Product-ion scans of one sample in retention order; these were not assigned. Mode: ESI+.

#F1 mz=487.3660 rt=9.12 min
m/z Height
487.365 100
158.969 8
485.355 6
411.367 5

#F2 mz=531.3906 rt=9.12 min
m/z Height
531.392 100
529.391 6
226.957 4
529.518 4
90.978 4

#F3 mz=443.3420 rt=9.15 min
m/z Height
443.342 100
441.334 5
90.979 5

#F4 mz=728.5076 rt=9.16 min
m/z Height
728.507 100
725.842 43
725.507 37
726.175 31
726.510 14
726.845 6
117.093 1
725.738 1

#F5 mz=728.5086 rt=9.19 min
m/z Height
728.508 100
725.842 62
725.507 54
726.176 41
726.510 20
726.844 9
414.303 4

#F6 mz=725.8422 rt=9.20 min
m/z Height
725.841 100
447.301 4
563.382 4
505.338 4
226.953 3
723.506 3
438.791 3
389.254 3
679.472 3
496.335 3
621.426 2
438.293 2
380.253 2
525.357 2
175.135 2
409.273 2
467.314 2
722.500 2
117.090 2
506.343 2
554.381 2
612.920 2

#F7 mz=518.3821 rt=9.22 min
m/z Height
361.198 100
417.261 56
473.324 26
305.134 24
362.201 23
418.264 14
474.326 12
306.136 6
249.072 4
451.380 4

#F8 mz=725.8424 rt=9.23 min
m/z Height
725.842 100
723.402 4
447.294 3
723.498 3
525.359 3
467.315 2
409.276 2
496.842 2
505.338 2
679.471 2
389.255 2
496.335 2
175.134 2
438.301 1
320.868 1
554.382 1
388.858 1
226.952 1
438.802 1
667.336 1
157.105 1
563.380 1

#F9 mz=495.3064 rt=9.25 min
m/z Height
495.307 100
158.965 10
184.891 9
226.953 9
476.432 7
144.139 7
90.977 5
477.432 4
200.204 4
492.459 4
493.465 3

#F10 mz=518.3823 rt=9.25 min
m/z Height
361.198 100
417.263 54
362.201 25
305.133 25
473.324 19
418.263 15
474.326 10
361.157 9
249.071 5
262.152 5
306.137 5
261.142 3
451.379 3
518.384 3
516.409 3

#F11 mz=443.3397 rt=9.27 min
m/z Height
443.340 100
90.977 7
441.327 6

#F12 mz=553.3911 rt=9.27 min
m/z Height
553.388 100
550.637 42
551.640 20
90.978 9
551.365 8
226.956 6
551.445 6
550.368 5
536.505 5
216.922 5
109.103 4

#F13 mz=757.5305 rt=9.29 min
m/z Height
757.529 100
226.954 6
755.568 5
755.534 5
754.523 5
184.076 2
621.424 2
447.296 2
505.342 2
754.605 2
216.927 2
352.904 1
90.977 1
117.092 1
186.120 1
352.800 1
563.384 1
346.789 1
713.483 1

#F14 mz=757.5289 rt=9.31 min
m/z Height
757.528 100
755.562 2
226.953 2
754.508 1
505.342 1
447.294 1
754.558 1
216.928 1
679.469 1
233.178 1
621.409 1
737.507 1
175.136 1
389.257 1
158.964 1
157.110 1
184.075 1
371.250 1
563.383 1
99.082 1
420.891 1

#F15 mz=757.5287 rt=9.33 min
m/z Height
757.529 100
755.576 2
389.257 1
447.298 1
117.092 1
157.106 1
754.552 1
175.135 1
755.513 1
505.344 1
563.388 1
621.419 1
226.954 1
679.473 1
754.002 1
186.129 1
216.924 1
184.074 1

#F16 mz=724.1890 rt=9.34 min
m/z Height
722.484 100
409.271 89
447.299 78
621.422 78
721.512 73
467.310 69
679.471 69
525.361 69
496.340 68
438.293 66
389.255 61
563.382 60
380.248 58
351.232 50
467.814 47
496.840 46
186.124 44
157.125 37
252.878 36
380.753 36
505.335 36
583.396 35

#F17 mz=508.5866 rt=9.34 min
m/z Height
508.587 100
223.132 9
184.890 6
129.989 4
506.429 4
492.458 3
158.966 3
505.460 3
490.445 3

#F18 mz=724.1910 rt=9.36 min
m/z Height
467.314 100
409.273 83
496.336 82
722.497 72
389.259 70
721.503 68
409.777 58
720.990 52
447.298 50
525.360 49
467.818 46
438.297 46
583.409 43
641.439 43
621.427 42
226.956 40
320.867 39
117.092 38
563.391 38
679.470 37
525.857 37
505.347 36

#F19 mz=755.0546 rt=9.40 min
m/z Height
751.527 100
752.532 97
753.547 69
447.299 49
563.384 44
389.257 34
679.472 34
621.424 33
226.955 33
175.136 30
737.510 30
505.340 27
448.306 25
117.093 24
233.176 23
390.266 22
186.127 21
622.428 21
157.117 19
753.459 19
331.213 18
115.077 18

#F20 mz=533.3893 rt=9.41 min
m/z Height
533.387 100
531.392 90
158.967 8
375.209 5
226.957 4
184.893 3
431.278 3
90.979 3

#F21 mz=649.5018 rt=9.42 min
m/z Height
631.490 100
649.501 81
632.494 48
633.500 10
317.189 8
647.451 8
303.175 5
646.459 4
508.510 4
305.186 3

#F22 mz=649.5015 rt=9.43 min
m/z Height
631.489 100
649.501 80
632.494 55
317.187 10
633.497 10
303.172 6
305.192 6
647.467 4
343.202 3

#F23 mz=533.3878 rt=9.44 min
m/z Height
531.393 100
533.389 76
375.213 25
431.274 18
487.337 13
90.978 7
158.967 7
226.957 7
432.276 5
319.148 4
376.215 4
184.889 4
129.988 3

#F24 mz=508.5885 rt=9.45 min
m/z Height
508.588 100
490.442 8
129.988 4
488.427 4
184.893 4
491.457 3
506.443 3
158.964 3

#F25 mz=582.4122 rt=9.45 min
m/z Height
582.411 100
580.408 7
579.427 6
579.902 4
226.953 4
158.964 4
580.460 3
184.892 3
252.880 2
243.945 2
242.853 2
579.520 2
312.839 2

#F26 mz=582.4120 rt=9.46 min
m/z Height
582.412 100
580.417 6
184.891 5
158.964 4
579.406 4
579.442 4
226.952 3
252.877 3
107.968 3
580.038 2
243.945 2
90.978 2

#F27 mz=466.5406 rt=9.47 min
m/z Height
466.540 100
464.429 19
85.103 4
129.989 4
128.957 3

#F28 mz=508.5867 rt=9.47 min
m/z Height
508.587 100
490.448 9
506.447 6
184.896 4
491.450 4
489.441 3
505.336 3
488.434 2

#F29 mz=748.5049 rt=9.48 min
m/z Height
725.842 100
725.507 88
726.173 63
726.513 40
745.527 20
726.844 20
745.190 18
727.182 11
744.855 11
226.954 9
746.836 7
745.854 6
158.966 6
726.016 5
745.651 5
746.009 5
746.195 5
744.510 4
216.926 4
726.434 4
746.564 4
746.482 4

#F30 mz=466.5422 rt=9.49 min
m/z Height
466.541 100
464.432 22
158.968 6
184.893 4
129.990 4

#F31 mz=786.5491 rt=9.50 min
m/z Height
786.551 100
783.604 8
226.955 5
784.599 5
184.077 2
605.555 2
389.258 2
621.424 2
784.021 2
784.287 1
447.300 1
362.930 1
175.135 1
216.923 1
243.946 1
117.095 1
158.967 1
186.121 1
785.025 1
679.473 1
717.517 1
252.884 1

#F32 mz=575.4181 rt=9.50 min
m/z Height
575.418 100
573.485 5
573.416 5
572.453 3
158.965 3
211.098 2
317.179 2
129.990 2

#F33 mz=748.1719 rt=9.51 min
m/z Height
725.843 100
725.508 81
726.177 76
726.512 36
745.523 26
744.856 23
745.192 22
726.846 15
744.512 13
226.954 10
746.555 9
725.448 8
745.860 7
158.963 6
746.494 5
727.170 5
726.792 5
745.016 5
200.954 5
745.456 4
320.868 4
524.835 4

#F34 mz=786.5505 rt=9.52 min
m/z Height
786.551 100
783.604 4
226.954 2
389.256 2
784.607 2
117.091 2
784.530 1
447.296 1
320.873 1
157.102 1
621.422 1
505.335 1
158.967 1
679.461 1
233.179 1
184.073 1
563.382 1
737.514 1
99.081 1
331.222 1
175.132 1
244.171 1

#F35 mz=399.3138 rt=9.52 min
m/z Height
399.314 100
397.463 17
396.460 16
129.990 9

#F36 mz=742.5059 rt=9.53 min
m/z Height
742.504 100
739.576 55
725.509 34
226.954 29
740.573 22
740.531 13
158.967 12
725.839 12
717.824 11
706.996 9
200.958 9
739.460 8
265.966 7
216.924 7
717.503 7
543.407 7
260.242 6
563.377 5

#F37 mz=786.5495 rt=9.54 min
m/z Height
786.550 100
783.606 2
447.299 1
784.598 1
226.954 1
621.424 1
389.259 1
117.092 1
563.383 1
157.107 1
505.342 1
679.470 1
784.528 1
175.136 1
313.206 1
186.126 1

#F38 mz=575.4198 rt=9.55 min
m/z Height
575.420 100
317.177 11
573.403 8
573.364 4
572.397 3
572.477 3
346.798 3
573.514 3
226.952 3
541.338 2

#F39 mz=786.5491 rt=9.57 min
m/z Height
786.551 100
783.602 1
447.300 1
389.256 1
784.606 1
563.383 1
175.136 1
505.344 1
737.507 1
117.093 1
621.426 1
226.953 1
679.468 1
186.127 1
313.203 1
157.120 1

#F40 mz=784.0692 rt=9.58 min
m/z Height
621.429 100
226.956 89
447.296 86
563.384 85
175.136 80
389.256 79
505.336 79
117.092 71
725.506 71
679.465 62
725.840 59
726.167 50
781.524 50
781.576 47
781.194 44
186.125 43
233.178 42
737.516 36
782.536 36
622.431 33
780.526 33
680.475 31

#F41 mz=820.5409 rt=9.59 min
m/z Height
786.549 100
787.051 76
787.554 40
788.051 20
226.952 16
817.067 5
158.966 5
216.929 4
751.527 4
817.592 4
818.558 4
796.200 4
184.076 4
817.554 3
788.552 3

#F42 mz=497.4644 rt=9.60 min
m/z Height
158.966 100
112.088 91
90.977 72
226.954 50
494.573 39
70.066 25
386.383 23
495.575 21
497.464 18
387.386 16
184.893 16
494.469 12
495.489 8
113.091 7
71.071 6

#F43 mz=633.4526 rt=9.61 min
m/z Height
633.456 100
226.955 46
211.097 28
158.966 20
90.978 11
631.556 8
445.350 7
631.451 5
212.101 5
463.358 4
630.545 3
630.433 3
362.936 3
294.937 3
216.923 2
252.880 2

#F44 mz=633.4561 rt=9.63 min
m/z Height
633.454 100
226.955 83
158.966 37
211.096 27
90.978 12
631.569 10
631.480 7
630.445 7
631.426 6
294.946 5
362.934 5
212.101 4
226.918 4
320.870 4
446.357 4
95.087 4

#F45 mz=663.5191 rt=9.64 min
m/z Height
645.509 100
663.509 91
646.509 54
226.954 22
661.465 19
647.508 13
331.209 12
320.869 10
252.880 8
622.027 7
660.475 7
158.966 7
265.966 5
184.893 5
661.796 4
332.211 4
129.990 4
661.955 4
90.979 4
388.854 4
589.485 3
319.206 3

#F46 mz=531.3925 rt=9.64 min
m/z Height
531.393 100
158.967 13
529.378 5
226.951 4
129.989 3
346.792 3
90.977 2
184.890 2

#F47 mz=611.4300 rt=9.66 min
m/z Height
611.432 100
200.954 8
423.367 4
158.969 3
184.892 3
608.515 2
609.472 2
282.286 2
608.453 2
281.252 2
283.263 2
609.437 2
609.405 2
133.087 2
281.297 2
252.877 2
265.967 2
424.368 1

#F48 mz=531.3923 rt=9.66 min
m/z Height
531.391 100
158.966 12
90.977 11
226.954 7
144.067 7
184.891 4
529.381 3
529.334 3
129.988 3
529.436 3
528.374 3
217.146 2

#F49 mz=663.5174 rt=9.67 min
m/z Height
645.508 100
226.955 44
646.512 40
661.459 39
158.966 30
252.878 23
320.868 22
660.460 17
645.438 14
660.575 11
265.966 11
331.215 11
90.977 10
647.514 10
622.041 10
646.446 9
661.791 7
184.892 7
216.925 7
661.898 7
129.988 6
660.939 6

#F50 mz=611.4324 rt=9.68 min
m/z Height
611.431 100
200.955 5
282.282 3
283.270 3
226.952 2
216.924 2
310.317 2
184.890 2
608.431 2
608.757 2
609.416 2
608.468 2
608.505 2
327.341 2
252.879 2
158.962 1
129.989 1

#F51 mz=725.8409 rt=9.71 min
m/z Height
725.842 100
722.491 3
438.294 2
409.272 2
722.821 2
525.355 2
496.336 2
525.858 2
389.251 2
447.296 2
226.954 1
320.869 1
467.310 1
554.379 1
723.490 1
380.252 1
216.925 1
563.383 1
252.878 1
388.851 1
467.818 1
621.427 1

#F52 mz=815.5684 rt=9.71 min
m/z Height
815.571 100
226.954 3
389.254 2
447.301 1
184.076 1
265.970 1
813.624 1
158.966 1
186.126 1
812.564 1
273.193 1
563.380 1
216.926 1
679.477 1
505.343 1
791.203 1
680.478 1
487.332 1
813.576 1
129.990 1
320.869 1
621.424 1

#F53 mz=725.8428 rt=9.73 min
m/z Height
725.842 100
226.955 3
722.494 3
467.317 2
380.249 2
447.303 2
722.829 2
722.155 2
438.294 2
723.478 2
563.379 2
158.965 1
320.865 1
525.369 1
216.924 1
467.819 1
157.107 1
679.468 1
621.430 1
496.334 1
409.268 1
525.859 1

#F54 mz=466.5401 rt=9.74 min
m/z Height
466.540 100
438.377 11
464.430 4
242.290 4
129.989 2
158.966 2
90.976 2
439.372 1
184.892 1
284.816 1

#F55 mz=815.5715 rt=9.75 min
m/z Height
815.571 100
226.955 2
186.126 2
621.430 1
117.092 1
389.254 1
505.336 1
447.298 1
563.387 1
157.106 1
679.467 1
233.183 1
157.122 1
175.136 1

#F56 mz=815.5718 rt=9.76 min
m/z Height
815.571 100
563.384 1
186.126 1
621.425 1
447.301 1
505.342 1
117.092 1
389.257 1
679.468 1
737.520 1
175.134 1
795.544 1
157.105 1
158.967 1

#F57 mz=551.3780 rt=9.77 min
m/z Height
551.377 100
549.336 3
184.893 2
505.347 2
158.963 2
548.372 2
549.454 2
145.967 2
548.535 2

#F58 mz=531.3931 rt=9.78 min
m/z Height
531.394 100
158.967 11
144.068 10
226.955 9
90.978 8
116.072 4
529.426 3
528.453 3
529.372 3
497.325 2
145.073 2
129.988 2

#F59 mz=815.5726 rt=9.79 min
m/z Height
815.571 100
447.301 1
505.339 1
117.092 1
563.387 1
389.254 1
175.135 1
621.426 1
737.509 1
157.105 1
679.471 1
186.126 1
226.953 1
795.548 1

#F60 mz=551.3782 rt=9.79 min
m/z Height
551.379 100
129.987 2
226.951 2
549.373 2
548.362 2
549.423 2
265.965 2
548.521 2

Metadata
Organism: Homo sapiens
MS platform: impact
Material: Urine
Method: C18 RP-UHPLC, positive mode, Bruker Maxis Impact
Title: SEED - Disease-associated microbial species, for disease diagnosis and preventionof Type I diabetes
